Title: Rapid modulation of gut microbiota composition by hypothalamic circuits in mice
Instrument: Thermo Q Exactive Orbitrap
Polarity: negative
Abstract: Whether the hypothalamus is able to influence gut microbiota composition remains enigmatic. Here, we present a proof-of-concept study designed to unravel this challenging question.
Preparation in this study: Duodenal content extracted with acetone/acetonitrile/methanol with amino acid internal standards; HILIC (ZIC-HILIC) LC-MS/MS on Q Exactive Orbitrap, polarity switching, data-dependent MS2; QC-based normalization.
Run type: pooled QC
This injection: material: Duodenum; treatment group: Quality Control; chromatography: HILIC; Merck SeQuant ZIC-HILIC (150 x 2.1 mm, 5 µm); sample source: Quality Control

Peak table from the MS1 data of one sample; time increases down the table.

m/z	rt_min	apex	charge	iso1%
91.991	24.82	7.4e4	-	-
91.022	24.82	7.3e4	-	-
112.042	24.82	5.0e4	-	-
260.916	24.82	3.3e4	-	-
164.928	24.82	2.8e4	-	-
163.874	24.88	1.4e5	-	-
187.870	24.88	1.0e5	-	-
347.861	24.88	5.1e4	-	-
207.838	24.88	4.2e4	-	-
160.880	24.88	3.6e4	-	-
91.028	24.93	3.6e5	-	-
197.890	24.93	1.9e5	-	-
193.036	24.93	5.7e4	-	-
187.855	24.93	5.5e4	-	-
134.051	24.93	3.9e4	-	-
177.041	24.93	3.5e4	-	-
153.901	24.93	3.0e4	-	-
189.932	24.98	1.0e5	-	-
157.884	24.98	8.9e4	-	-
84.991	24.98	5.3e4	-	-
160.836	24.98	4.4e4	-	-
180.067	24.98	4.3e4	-	-
447.275	24.98	3.5e4	-	-
162.895	24.98	3.3e4	-	-
220.899	24.98	3.1e4	-	-
175.970	24.98	2.7e4	-	-
255.922	25.04	4.9e4	-	-
247.917	25.04	4.6e4	-	-
344.281	25.04	3.6e4	-	-
131.047	25.04	3.6e4	-	-
163.930	25.04	3.5e4	-	-
189.866	25.09	1.5e5	-	-
228.065	25.09	3.8e4	-	-
404.310	25.09	2.9e4	-	-
68.996	25.15	4.3e5	-	-
186.898	25.15	4.2e5	-	-
213.884	25.15	1.6e5	-	-
305.876	25.15	4.8e4	-	-
156.068	25.15	4.1e4	-	-
221.843	25.15	3.9e4	-	-
143.036	25.15	3.2e4	-	-
122.896	25.20	2.7e5	-	-
170.834	25.20	2.1e5	-	-
188.896	25.20	1.4e5	-	-
239.904	25.20	9.3e4	-	-
159.973	25.20	7.2e4	-	-
123.063	25.20	3.8e4	-	-
207.919	25.25	1.8e5	-	-
240.902	25.25	1.0e5	-	-
178.921	25.25	6.6e4	-	-
103.005	25.25	4.3e4	-	-
213.917	25.25	4.1e4	-	-
192.067	25.25	3.4e4	-	-
91.028	25.31	3.8e5	-	-
214.892	25.31	5.8e4	-	-
212.885	25.36	4.2e5	-	-
168.888	25.36	2.6e5	-	-
199.851	25.36	5.3e4	-	-
255.010	25.36	3.0e4	-	-
157.972	25.36	2.9e4	-	-
201.039	25.36	2.7e4	-	-
182.981	25.42	1.3e5	-	-
224.909	25.42	1.2e5	-	-
187.853	25.42	9.8e4	-	-
195.907	25.42	6.4e4	-	-
128.879	25.42	5.1e4	-	-
82.947	25.42	4.8e4	-	-
143.072	25.42	4.7e4	-	-
245.902	25.42	3.2e4	-	-
226.065	25.42	3.1e4	-	-
66.010	25.47	1.1e5	-	-
265.877	25.47	4.3e4	-	-
195.856	25.52	1.0e5	-	-
91.022	25.52	7.4e4	-	-
90.988	25.52	5.3e4	-	-
199.887	25.58	6.4e4	-	-
174.830	25.58	5.8e4	-	-
88.005	25.58	5.4e4	-	-
173.094	25.58	3.6e4	-	-
172.831	25.63	1.2e5	-	-
124.892	25.63	1.1e5	-	-
148.045	25.63	7.1e4	-	-
114.991	25.63	5.3e4	-	-
172.987	25.63	4.3e4	-	-
91.028	25.68	3.0e5	-	-
188.950	25.68	8.7e4	-	-
160.836	25.68	5.7e4	-	-
162.057	25.68	4.9e4	-	-
266.925	25.68	4.6e4	-	-
188.859	25.68	4.2e4	-	-
226.120	25.68	4.2e4	-	-
185.094	25.68	4.1e4	-	-
265.950	25.68	3.7e4	-	-
299.931	25.68	3.0e4	-	-
151.062	25.68	2.8e4	-	-
90.982	25.73	1.7e5	-	-
197.853	25.73	1.0e5	-	-
159.987	25.73	4.9e4	-	-
141.032	25.73	4.2e4	-	-
424.279	25.73	2.8e4	-	-
91.027	25.79	3.6e5	-	-
143.866	25.79	3.0e5	-	-
148.971	25.79	1.4e5	-	-
261.813	25.79	6.2e4	-	-
178.978	25.79	4.2e4	-	-
137.047	25.79	4.1e4	-	-
156.068	25.79	3.5e4	-	-
190.856	25.79	3.3e4	-	-
127.053	25.79	3.3e4	-	-
186.894	25.79	2.8e4	-	-
161.877	25.84	7.3e5	-	-
90.980	25.84	2.2e5	-	-
168.837	25.84	1.4e5	-	-
183.000	25.84	7.4e4	-	-
280.236	25.84	4.9e4	-	-
172.099	25.84	4.1e4	-	-
349.238	25.84	2.8e4	-	-
185.866	25.90	9.3e5	-	-
182.983	25.90	2.2e5	-	-
197.964	25.90	1.6e5	-	-
187.853	25.90	9.8e4	-	-
170.885	25.90	7.9e4	-	-
275.906	25.90	7.8e4	-	-
224.828	25.90	7.3e4	-	-
145.863	25.90	5.4e4	-	-
248.887	25.90	4.8e4	-	-
155.047	25.90	3.8e4	-	-
182.923	25.90	3.4e4	-	-
191.011	25.90	3.0e4	-	-
329.270	25.90	2.7e4	-	-
236.954	25.90	2.6e4	-	-
240.911	25.95	8.0e4	-	-
90.934	25.95	3.7e4	-	-
91.015	26.00	1.3e5	-	-
90.993	26.00	1.3e5	-	-
467.301	26.00	8.1e4	-	-
126.882	26.00	7.4e4	-	-
235.926	26.00	5.3e4	-	-
214.954	26.00	3.9e4	-	-
282.941	26.00	3.8e4	-	-
255.010	26.00	3.5e4	-	-
447.276	26.00	2.8e4	-	-
90.981	26.05	3.5e5	-	-
90.991	26.05	7.8e4	-	-
232.932	26.05	4.9e4	-	-
142.997	26.05	3.9e4	-	-
123.063	26.05	3.7e4	-	-
119.036	26.11	7.0e4	-	-
141.869	26.16	4.8e5	-	-
184.074	26.16	4.3e4	-	-
153.032	26.16	3.3e4	-	-
188.934	26.22	3.9e4	-	-
228.064	26.22	3.8e4	-	-
138.861	26.22	3.5e4	-	-
135.052	26.22	3.4e4	-	-
190.856	26.22	3.4e4	-	-
666.163	26.22	3.2e4	-	-
191.863	26.27	6.4e4	-	-
450.286	26.27	3.7e4	-	-
129.977	26.32	8.3e5	-	-
146.961	26.32	8.9e4	-	-
142.983	26.32	5.6e4	-	-
164.833	26.32	4.0e4	-	-
241.989	26.32	3.3e4	-	-
68.996	26.38	5.2e5	-	-
94.005	26.38	4.0e4	-	-
390.854	26.38	3.9e4	-	-
180.067	26.38	3.0e4	-	-
265.912	26.38	2.9e4	-	-
66.010	26.43	1.3e5	-	-
313.098	26.43	4.8e4	-	-
156.006	26.43	4.6e4	-	-
780.327	26.43	4.3e4	-	-
148.981	26.48	5.4e4	-	-
84.944	26.48	3.2e4	-	-
228.904	26.48	3.0e4	-	-
86.000	26.54	4.4e5	-	-
91.028	26.54	3.2e5	-	-
267.847	26.54	6.3e4	-	-
91.023	26.54	5.5e4	-	-
266.925	26.54	4.3e4	-	-
280.854	26.54	4.1e4	-	-
226.120	26.54	3.7e4	-	-
213.889	26.54	3.3e4	-	-
136.896	26.54	2.9e4	-	-
183.899	26.54	2.9e4	-	-
265.951	26.54	2.7e4	-	-
146.973	26.59	9.1e4	-	-
209.920	26.59	5.0e4	-	-
214.954	26.59	4.0e4	-	-
68.996	26.64	5.9e5	-	-
90.981	26.64	3.5e5	-	-
187.871	26.64	1.1e5	-	-
92.011	26.64	8.9e4	-	-
417.873	26.64	6.6e4	-	-
154.929	26.64	5.4e4	-	-
155.047	26.64	3.6e4	-	-
349.238	26.64	3.6e4	-	-
173.094	26.64	3.4e4	-	-
182.983	26.70	1.9e5	-	-
